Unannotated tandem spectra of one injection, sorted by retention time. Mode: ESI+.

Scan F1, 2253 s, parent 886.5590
strong (>30%): 337.297 434.408 471.576 483.080 581.930 604.507 624.521 629.537 630.467 661.516 672.644 674.485 701.713 712.695 739.644 827.719 868.893 877.738

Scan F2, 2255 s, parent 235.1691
strong (>30%): 118.135 217.007
medium (5-30%): 97.122 113.106 122.991 151.047 163.155 165.096 175.188 179.173 189.094 194.123 197.082 205.247

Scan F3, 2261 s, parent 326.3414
strong (>30%): 132.037 228.268 251.099 266.275 291.166 308.278 309.171
medium (5-30%): 71.083 85.075 109.003 119.034 125.086 178.014 210.172 226.015 240.245 279.115 307.270

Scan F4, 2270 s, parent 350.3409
strong (>30%): 168.151 191.182 277.107 290.270 292.320 294.245 332.300
medium (5-30%): 107.121 112.129 115.084 126.093 132.940 147.884 178.000 254.250 293.026 307.765 334.386

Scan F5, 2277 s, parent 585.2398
strong (>30%): 211.115 568.118
medium (5-30%): 340.045
weak (<5%): 566.870

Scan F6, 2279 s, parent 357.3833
strong (>30%): 312.365
medium (5-30%): 265.302 301.354 339.406 348.795
weak (<5%): 133.062 287.167 340.232

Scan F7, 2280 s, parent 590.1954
strong (>30%): 572.635 573.452
medium (5-30%): 134.957 185.173 270.186 307.189 320.343 417.376 473.462 516.483 526.677 527.521 529.747 532.389 544.315 555.586 559.339 571.549

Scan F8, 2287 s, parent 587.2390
strong (>30%): 211.137 569.682 570.329
medium (5-30%): 212.219 341.099 342.014 568.266
weak (<5%): 340.232 437.406

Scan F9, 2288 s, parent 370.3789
strong (>30%): 259.211 353.369 354.979
medium (5-30%): 128.939 146.997 241.185 268.270 283.118 326.400

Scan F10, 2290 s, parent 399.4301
strong (>30%): 255.175 299.143 381.374
medium (5-30%): 111.035 128.984 199.098 231.175 273.285 296.337
weak (<5%): 371.447

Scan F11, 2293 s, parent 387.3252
strong (>30%): 201.170 369.354
medium (5-30%): 173.061 187.114 219.217 327.337 331.315 370.358
weak (<5%): 229.189 290.304 295.273 324.739

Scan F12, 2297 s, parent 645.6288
strong (>30%): 491.743 587.601 627.814 628.661 637.237
medium (5-30%): 181.199 349.334 370.376 460.416 505.590 519.547 567.455 585.671 599.675 601.572 609.672 629.484 645.623

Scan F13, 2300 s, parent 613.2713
strong (>30%): 595.618 596.614
medium (5-30%): 270.115 281.987 294.187 355.357 357.297 358.360 401.416 483.358 486.715 509.445 515.093 553.535 574.929 576.856 578.611 605.098

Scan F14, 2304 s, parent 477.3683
strong (>30%): 459.472
medium (5-30%): 137.110 181.129 209.223 235.222 271.275 293.255 311.294 392.314 419.482 421.264 433.471 441.454 445.456 446.796 460.442 468.702
weak (<5%): 431.674

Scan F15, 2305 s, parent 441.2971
strong (>30%): 315.227 423.399 424.431
medium (5-30%): 128.966 189.015 208.164 217.149 243.228 255.091 269.240 283.219 291.207 299.289 309.303 351.253 382.800 385.320 405.409

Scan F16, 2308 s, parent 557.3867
strong (>30%): 437.798 499.473 538.822 539.575 540.580
medium (5-30%): 289.189 310.216 335.270 357.378 371.294 406.302 413.269 445.355 456.226 465.283 497.501 501.459 549.035

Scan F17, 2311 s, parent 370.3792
strong (>30%): 281.088 282.108 352.398 355.165
medium (5-30%): 149.091 223.128 242.276 244.254 276.162 283.124 298.236 300.200 303.308 311.293 314.219 325.714 336.413 361.880

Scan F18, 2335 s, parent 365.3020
strong (>30%): 365.305
medium (5-30%): 95.085 109.101 347.336
weak (<5%): 125.133 180.113 190.225 203.053 342.157

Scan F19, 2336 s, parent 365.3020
strong (>30%): 347.322
medium (5-30%): 109.040 110.993 121.133 137.134 169.147 245.206 251.216 278.204 303.322 309.142 310.153 311.362 320.224 330.328 335.369 348.406 349.233

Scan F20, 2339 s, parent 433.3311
strong (>30%): 85.090 127.084 141.113 275.202 293.225 307.159 415.403
medium (5-30%): 149.069 166.992 179.202 289.166 319.105 321.031 323.011 363.352 416.439
weak (<5%): 83.057 99.048

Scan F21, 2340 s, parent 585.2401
strong (>30%): 211.186 568.394
medium (5-30%): 193.090 281.306 317.204 340.147 371.043 394.332 425.495 457.271 525.376 567.586 576.579
weak (<5%): 165.187 460.460 539.469 543.648 549.187

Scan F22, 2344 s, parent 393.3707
strong (>30%): 149.943 375.405
medium (5-30%): 109.117 113.013 123.066 137.123 141.098 149.004 151.019 263.105 277.285 280.293 281.301 333.280 335.376 357.365 376.402 384.469

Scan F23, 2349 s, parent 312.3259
strong (>30%): 294.321 295.271
medium (5-30%): 67.021 81.003 83.084 85.044 95.081 181.177 191.189 212.151 227.026 237.266 252.187 253.216 254.184 256.272 284.254
weak (<5%): 169.190

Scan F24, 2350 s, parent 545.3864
strong (>30%): 500.531 527.666 528.493
medium (5-30%): 197.220 359.040 371.440 389.686 409.815 453.541 461.334 489.259 497.477 501.580 503.444 509.593 510.575 526.630 537.155

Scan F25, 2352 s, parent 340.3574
strong (>30%): 284.284
medium (5-30%): 268.279 322.320 323.356
weak (<5%): 200.064

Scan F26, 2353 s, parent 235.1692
strong (>30%): 118.132 217.259
medium (5-30%): 128.987 175.171 193.104
weak (<5%): 135.161 137.135 218.123

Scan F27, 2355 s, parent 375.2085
strong (>30%): 319.145 375.208
medium (5-30%): 263.083

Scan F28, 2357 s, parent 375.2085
strong (>30%): 319.168 359.209
medium (5-30%): 320.210 357.440 358.308

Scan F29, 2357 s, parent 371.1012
strong (>30%): 267.999 285.010 286.009 356.070
medium (5-30%): 266.997 283.263 343.377
weak (<5%): 99.115 103.939 110.037 156.025 217.816 282.050 295.713 336.190 353.360

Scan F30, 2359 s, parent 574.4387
strong (>30%): 237.246 265.309 313.319 337.351 516.895 518.364 539.606 556.844
medium (5-30%): 135.093 145.043 285.312 293.333 314.353 469.514 501.549 529.513 538.746 557.676

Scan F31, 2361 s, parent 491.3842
strong (>30%): 473.508
medium (5-30%): 224.215 264.794 269.009 319.304 327.272 361.267 375.400 390.404 431.443 435.502 445.711 446.780 448.852 449.700 453.055 474.428
weak (<5%): 299.313

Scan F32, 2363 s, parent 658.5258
strong (>30%): 475.412 546.434
medium (5-30%): 363.292 630.569 640.448 641.503
weak (<5%): 547.077

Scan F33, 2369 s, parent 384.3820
strong (>30%): 323.330 384.387
medium (5-30%): 103.075 151.843 168.894 261.108 366.368

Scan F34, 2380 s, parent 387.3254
strong (>30%): 201.090
medium (5-30%): 173.120 243.126 285.179 331.328 369.441 370.288
weak (<5%): 134.987 201.914 217.179 219.122

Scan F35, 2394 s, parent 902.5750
strong (>30%): 286.987
medium (5-30%): 509.382 639.631 647.448 717.883 782.892 842.782 871.383 885.743
weak (<5%): 349.373 620.770 815.577

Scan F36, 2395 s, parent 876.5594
strong (>30%): 546.457 691.857 817.656 832.683 858.255
medium (5-30%): 286.926 383.272 458.271 475.764 592.229 715.585 756.763 778.482 791.793 810.561 816.998 840.627 859.162

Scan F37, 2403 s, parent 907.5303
strong (>30%): 647.556
medium (5-30%): 282.939 625.627

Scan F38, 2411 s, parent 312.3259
strong (>30%): 252.184 294.189 295.184
medium (5-30%): 85.041 136.103 141.131 151.009 156.117 162.178 165.141 233.255 253.128 256.273 264.224 266.298 267.095 270.814 276.314

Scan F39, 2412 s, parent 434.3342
strong (>30%): 85.113 127.154 128.097 141.147 276.294 295.213 417.398
medium (5-30%): 86.107 151.126 275.227 277.257 289.348 290.198 291.269 294.304 305.289 308.291 309.357

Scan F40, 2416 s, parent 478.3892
strong (>30%): 434.410
medium (5-30%): 433.438 461.467

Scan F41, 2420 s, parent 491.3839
strong (>30%): 417.701 421.403 431.434 433.425 435.383 446.300 483.271
medium (5-30%): 203.194 363.428 369.311 371.137 415.490 419.495 443.508 452.802 455.297 474.531 475.297

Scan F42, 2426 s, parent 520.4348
strong (>30%): 502.585 503.465
medium (5-30%): 225.093 265.188 354.724 407.406 408.397 443.256 459.742 485.011 512.229
weak (<5%): 211.234 340.273 357.350 380.679 463.555 466.420

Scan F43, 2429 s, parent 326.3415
strong (>30%): 250.833 308.353 309.281
medium (5-30%): 86.043 113.139 156.121 157.134 175.105 183.169 228.176 266.325 268.140 283.305 290.235 294.265 299.145 300.283 318.370

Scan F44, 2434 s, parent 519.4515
strong (>30%): 406.396 407.407
medium (5-30%): 357.348 364.375 365.409 405.428 459.359 501.499 504.543

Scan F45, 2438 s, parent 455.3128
strong (>30%): 315.223 329.220 395.426 437.662 438.536
medium (5-30%): 175.029 207.260 216.232 217.164 267.328 333.674 341.370 410.654 413.484 419.314 436.818 446.339 447.225

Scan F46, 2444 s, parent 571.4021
strong (>30%): 553.584 554.502
medium (5-30%): 313.373 315.281 324.115 351.165 364.755 372.311 377.886 399.461 484.496 487.382 508.316 527.082 535.679 552.694 562.661 563.554

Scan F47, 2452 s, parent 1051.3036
strong (>30%): 929.702 930.729 931.798 990.960 992.870
medium (5-30%): 393.735 691.377 768.713 769.380 829.690 848.786 850.626 895.707 966.541 991.686 1013.797 1023.351 1033.720

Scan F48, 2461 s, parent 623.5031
strong (>30%): 145.121 209.133 239.291 339.348 367.326 565.648 567.643 605.557
medium (5-30%): 159.144 169.121 173.100 279.315 337.417 523.668 533.757 548.088 563.663 593.622

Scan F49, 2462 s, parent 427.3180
strong (>30%): 269.210
medium (5-30%): 111.020 128.998 143.046 185.145 287.293 315.318 383.363 408.915
weak (<5%): 299.371

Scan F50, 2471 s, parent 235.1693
strong (>30%): 217.251
medium (5-30%): 122.946 131.015 157.010 163.168 175.092 179.090 189.193 194.039 207.259 218.242
weak (<5%): 109.081 147.129

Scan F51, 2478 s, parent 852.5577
strong (>30%): 765.556
medium (5-30%): 183.976 269.233 287.001 469.744 518.378 520.524 599.420 614.672 690.652 703.599 733.534 767.397 781.610 792.679 793.694 801.686 834.722

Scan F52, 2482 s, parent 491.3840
strong (>30%): 301.297 446.434 455.390 474.488
medium (5-30%): 177.052 229.247 237.197 253.287 299.340 323.286 359.445 403.449 433.111 434.361 450.038 463.529 472.506 482.963

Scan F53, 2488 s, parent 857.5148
strong (>30%): 282.978 575.595 597.564
medium (5-30%): 615.743

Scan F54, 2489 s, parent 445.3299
strong (>30%): 139.001 307.225 427.491 429.133
medium (5-30%): 83.110 85.108 99.080 141.081 167.040 287.122 289.258 305.258 306.365 359.034
weak (<5%): 315.194 341.122

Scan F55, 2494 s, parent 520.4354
strong (>30%): 502.476 503.483
medium (5-30%): 208.261 255.303 345.419 376.255 424.477 433.659 436.423 442.365 445.515 460.501 462.530 475.402 484.699
weak (<5%): 171.169 430.502 488.755

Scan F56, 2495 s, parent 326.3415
strong (>30%): 251.067 308.277 309.282
medium (5-30%): 110.118 129.170 143.173 166.146 172.135 175.029 183.174 238.163 239.293 266.167 281.343 284.136 291.347 316.365 318.263

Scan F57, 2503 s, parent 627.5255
strong (>30%): 339.324 340.333 341.416
medium (5-30%): 270.275 609.459
weak (<5%): 203.204

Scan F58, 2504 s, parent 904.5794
strong (>30%): 286.945 599.533 886.591
medium (5-30%): 287.997 342.365 373.376 611.644 623.412 640.756 645.347 722.475 742.597 757.886 785.697 817.631 844.732 845.819 887.780

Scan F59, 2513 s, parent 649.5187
strong (>30%): 183.115 197.129 339.368 631.579
medium (5-30%): 143.032 152.916 155.054 157.142 167.171 169.083 209.039 213.081 227.268 237.109 265.191 367.206 591.603 632.783

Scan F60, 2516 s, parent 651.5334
strong (>30%): 171.198 211.185 227.124 241.257 247.234 295.278 321.360 339.419 340.416 369.431 566.448 593.610 633.484 634.737
medium (5-30%): 185.124 289.279 341.656 570.011

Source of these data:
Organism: Homo sapiens
MS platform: LTQ Orbitrap Velos
Method: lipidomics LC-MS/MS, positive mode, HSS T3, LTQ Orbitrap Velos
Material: primary lung fibroblasts
Time: 12 h
Treatment: icMERS-CoV infection
Title: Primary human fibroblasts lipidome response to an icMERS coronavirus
